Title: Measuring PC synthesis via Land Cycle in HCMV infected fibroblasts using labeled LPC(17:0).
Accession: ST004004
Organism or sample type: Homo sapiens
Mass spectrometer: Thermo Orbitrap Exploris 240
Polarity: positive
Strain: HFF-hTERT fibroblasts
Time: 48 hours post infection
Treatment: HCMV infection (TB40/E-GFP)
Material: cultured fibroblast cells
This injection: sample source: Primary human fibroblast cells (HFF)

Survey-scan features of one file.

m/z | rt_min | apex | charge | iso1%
748.485 | 7.21 | 2.9e5 | - | -
698.628 | 7.21 | 2.1e5 | - | -
967.631 | 7.22 | 6.1e5 | 1 | 61
962.676 | 7.22 | 4.2e5 | 1 | 59
540.535 | 7.22 | 3.6e5 | - | -
865.527 | 7.22 | 3.1e5 | - | -
866.625 | 7.22 | 1.5e5 | - | -
842.625 | 7.23 | 4.6e5 | - | -
563.503 | 7.23 | 2.0e5 | - | -
281.051 | 7.24 | 7.3e5 | - | -
698.511 | 7.24 | 3.5e5 | - | -
810.501 | 7.24 | 3.0e5 | - | -
901.575 | 7.24 | 2.9e5 | - | -
619.565 | 7.24 | 2.2e5 | - | -
745.601 | 7.24 | 1.9e5 | - | -
300.061 | 7.24 | 1.9e5 | - | -
414.269 | 7.24 | 1.9e5 | - | -
793.494 | 7.24 | 1.6e5 | - | -
761.218 | 7.24 | 1.4e5 | - | -
848.538 | 7.26 | 5.7e5 | - | -
728.603 | 7.26 | 5.7e5 | 1 | 49
1273.811 | 7.26 | 2.7e5 | - | -
502.352 | 7.26 | 2.4e5 | - | -
744.608 | 7.26 | 2.3e5 | - | -
1251.830 | 7.27 | 6.4e5 | 1 | 89
550.519 | 7.27 | 4.1e5 | - | -
896.620 | 7.27 | 2.0e5 | - | -
485.273 | 7.27 | 2.0e5 | - | -
691.546 | 7.28 | 7.2e5 | - | -
674.511 | 7.28 | 5.8e5 | - | -
702.543 | 7.28 | 3.0e5 | 1 | 69
1106.756 | 7.30 | 6.5e5 | 1 | 43
840.573 | 7.30 | 4.6e5 | - | -
1128.737 | 7.30 | 3.5e5 | 1 | 79
795.590 | 7.30 | 3.5e5 | - | -
806.626 | 7.30 | 2.5e5 | - | -
854.565 | 7.30 | 2.4e5 | - | -
1277.845 | 7.31 | 5.1e5 | - | -
785.527 | 7.31 | 3.4e5 | - | -
398.363 | 7.31 | 3.0e5 | - | -
774.501 | 7.31 | 3.0e5 | - | -
589.519 | 7.31 | 2.7e5 | - | -
698.254 | 7.31 | 2.5e5 | - | -
419.262 | 7.31 | 1.6e5 | - | -
805.554 | 7.32 | 5.9e5 | - | -
426.366 | 7.32 | 4.4e5 | - | -
757.601 | 7.32 | 2.6e5 | - | -
359.205 | 7.32 | 2.5e5 | - | -
498.392 | 7.32 | 2.2e5 | - | -
541.446 | 7.34 | 7.4e5 | - | -
1103.866 | 7.34 | 6.5e5 | - | -
831.569 | 7.34 | 4.9e5 | - | -
693.561 | 7.34 | 4.9e5 | - | -
686.199 | 7.34 | 3.7e5 | 1 | 59
718.563 | 7.34 | 3.1e5 | - | -
675.515 | 7.34 | 2.7e5 | - | -
841.573 | 7.34 | 2.3e5 | - | -
826.508 | 7.34 | 2.1e5 | - | -
869.645 | 7.34 | 2.0e5 | - | -
572.488 | 7.35 | 5.5e5 | - | -
520.363 | 7.35 | 2.7e5 | - | -
562.410 | 7.35 | 1.9e5 | - | -
798.501 | 7.36 | 6.7e5 | 1 | 51
679.598 | 7.36 | 6.5e5 | 1 | 41
934.636 | 7.36 | 6.2e5 | - | -
792.491 | 7.36 | 4.8e5 | - | -
613.519 | 7.36 | 4.5e5 | - | -
853.527 | 7.36 | 4.2e5 | 1 | 58
657.582 | 7.36 | 2.4e5 | - | -
769.052 | 7.38 | 3.9e5 | - | -
1100.939 | 7.39 | 7.3e5 | - | -
625.623 | 7.39 | 7.2e5 | - | -
858.599 | 7.39 | 3.3e5 | - | -
1479.060 | 7.39 | 3.2e5 | - | -
814.546 | 7.39 | 2.3e5 | - | -
576.475 | 7.40 | 6.4e5 | - | -
1449.051 | 7.40 | 5.9e5 | - | -
563.519 | 7.40 | 5.3e5 | - | -
578.531 | 7.40 | 4.3e5 | - | -
1468.924 | 7.42 | 6.0e5 | 1 | 99
838.556 | 7.42 | 5.1e5 | - | -
1490.905 | 7.42 | 5.1e5 | 1 | 75
1154.752 | 7.42 | 5.0e5 | 1 | 111
760.218 | 7.42 | 3.7e5 | - | -
1311.851 | 7.43 | 7.2e5 | - | -
842.566 | 7.43 | 7.1e5 | 1 | 60
1470.089 | 7.43 | 6.6e5 | - | -
583.508 | 7.43 | 6.3e5 | - | -
581.561 | 7.43 | 6.2e5 | 1 | 39
1442.058 | 7.43 | 5.7e5 | 1 | 93
847.598 | 7.43 | 4.8e5 | - | -
817.576 | 7.43 | 3.9e5 | - | -
863.556 | 7.43 | 3.4e5 | - | -
685.435 | 7.44 | 6.9e5 | - | -
722.526 | 7.44 | 6.8e5 | - | -
810.539 | 7.44 | 4.8e5 | - | -
730.618 | 7.44 | 4.5e5 | - | -
1465.043 | 7.44 | 3.6e5 | - | -
736.541 | 7.44 | 3.1e5 | - | -
607.391 | 7.44 | 2.7e5 | - | -
791.621 | 7.46 | 5.7e5 | - | -
844.641 | 7.46 | 4.4e5 | - | -
763.504 | 7.46 | 3.6e5 | - | -
1333.833 | 7.47 | 5.9e5 | - | -
846.599 | 7.47 | 3.9e5 | - | -
660.592 | 7.48 | 6.5e5 | - | -
740.557 | 7.48 | 5.2e5 | - | -
666.687 | 7.48 | 3.1e5 | - | -
736.631 | 7.48 | 2.7e5 | - | -
710.509 | 7.50 | 6.4e5 | - | -
836.605 | 7.50 | 6.1e5 | - | -
828.574 | 7.50 | 5.7e5 | - | -
839.631 | 7.51 | 5.4e5 | - | -
788.499 | 7.51 | 3.5e5 | - | -
783.636 | 7.52 | 7.3e5 | - | -
1120.771 | 7.52 | 5.9e5 | - | -
794.506 | 7.52 | 5.6e5 | - | -
1532.102 | 7.52 | 4.4e5 | - | -
1495.093 | 7.52 | 3.1e5 | - | -
546.524 | 7.54 | 5.9e5 | - | -
603.534 | 7.55 | 7.0e5 | - | -
772.076 | 7.55 | 6.0e5 | - | -
759.221 | 7.55 | 4.4e5 | - | -
769.627 | 7.55 | 4.2e5 | - | -
1557.162 | 7.55 | 4.1e5 | - | -
1533.105 | 7.56 | 4.7e5 | - | -
844.581 | 7.56 | 3.7e5 | - | -
804.574 | 7.58 | 7.2e5 | 1 | 53
562.517 | 7.58 | 6.3e5 | - | -
844.536 | 7.58 | 3.1e5 | - | -
707.577 | 7.59 | 7.2e5 | - | -
715.546 | 7.59 | 6.7e5 | - | -
816.589 | 7.59 | 6.7e5 | - | -
1522.121 | 7.59 | 6.6e5 | 1 | 82
842.589 | 7.59 | 6.4e5 | - | -
1533.164 | 7.59 | 6.4e5 | - | -
806.507 | 7.60 | 7.3e5 | - | -
627.534 | 7.60 | 5.5e5 | - | -
404.207 | 7.60 | 2.0e5 | - | -
1506.089 | 7.61 | 6.0e5 | - | -
852.559 | 7.61 | 3.7e5 | - | -
1523.175 | 7.61 | 3.1e5 | - | -
1554.146 | 7.61 | 3.1e5 | - | -
395.226 | 7.61 | 2.7e5 | - | -
796.075 | 7.63 | 7.3e5 | - | -
762.529 | 7.63 | 4.7e5 | - | -
808.641 | 7.63 | 4.4e5 | - | -
1558.171 | 7.63 | 3.7e5 | - | -
798.090 | 7.63 | 3.5e5 | - | -
564.431 | 7.63 | 2.2e5 | - | -
516.514 | 7.64 | 7.0e5 | - | -
770.595 | 7.64 | 5.4e5 | - | -
676.527 | 7.64 | 3.5e5 | - | -
781.593 | 7.65 | 7.3e5 | - | -
1546.177 | 7.65 | 7.3e5 | 1 | 119
1498.120 | 7.65 | 6.4e5 | 1 | 80
1524.135 | 7.65 | 5.5e5 | 1 | 90
1573.197 | 7.65 | 4.8e5 | - | -
782.506 | 7.67 | 6.1e5 | - | -
1347.848 | 7.67 | 5.8e5 | - | -
856.582 | 7.67 | 3.0e5 | - | -
776.517 | 7.68 | 7.3e5 | 1 | 65
1470.089 | 7.68 | 6.3e5 | 1 | 86
1518.146 | 7.68 | 5.8e5 | 1 | 128
1487.085 | 7.68 | 5.7e5 | 1 | 96
757.593 | 7.68 | 5.1e5 | - | -
718.593 | 7.68 | 4.7e5 | - | -
876.569 | 7.69 | 7.2e5 | - | -
771.636 | 7.69 | 6.9e5 | - | -
1542.142 | 7.69 | 6.0e5 | - | -
741.562 | 7.69 | 5.9e5 | - | -
282.279 | 7.69 | 4.8e5 | - | -
797.613 | 7.69 | 4.5e5 | - | -
1513.138 | 7.69 | 3.4e5 | - | -
520.363 | 7.71 | 3.3e5 | - | -
636.603 | 7.72 | 5.7e5 | - | -
1182.764 | 7.72 | 5.6e5 | - | -
792.565 | 7.72 | 5.3e5 | - | -
806.640 | 7.72 | 4.2e5 | - | -
561.524 | 7.73 | 5.1e5 | - | -
1500.133 | 7.73 | 4.0e5 | - | -
1535.179 | 7.75 | 6.5e5 | - | -
769.619 | 7.75 | 5.2e5 | - | -
1539.210 | 7.75 | 5.0e5 | - | -
1200.777 | 7.75 | 3.6e5 | - | -
861.618 | 7.76 | 6.2e5 | - | -
804.550 | 7.76 | 5.0e5 | - | -
858.552 | 7.76 | 4.2e5 | - | -
526.316 | 7.76 | 3.8e5 | - | -
1551.152 | 7.76 | 3.0e5 | - | -
784.074 | 7.76 | 2.9e5 | - | -
881.559 | 7.77 | 6.8e5 | 1 | 59
1477.140 | 7.77 | 5.8e5 | - | -
1566.230 | 7.77 | 5.5e5 | - | -
624.127 | 7.77 | 3.3e5 | - | -
817.588 | 7.79 | 7.2e5 | 1 | 80
818.637 | 7.79 | 3.9e5 | - | -
844.604 | 7.79 | 3.9e5 | - | -
1538.151 | 7.79 | 3.5e5 | - | -
869.600 | 7.80 | 7.1e5 | - | -
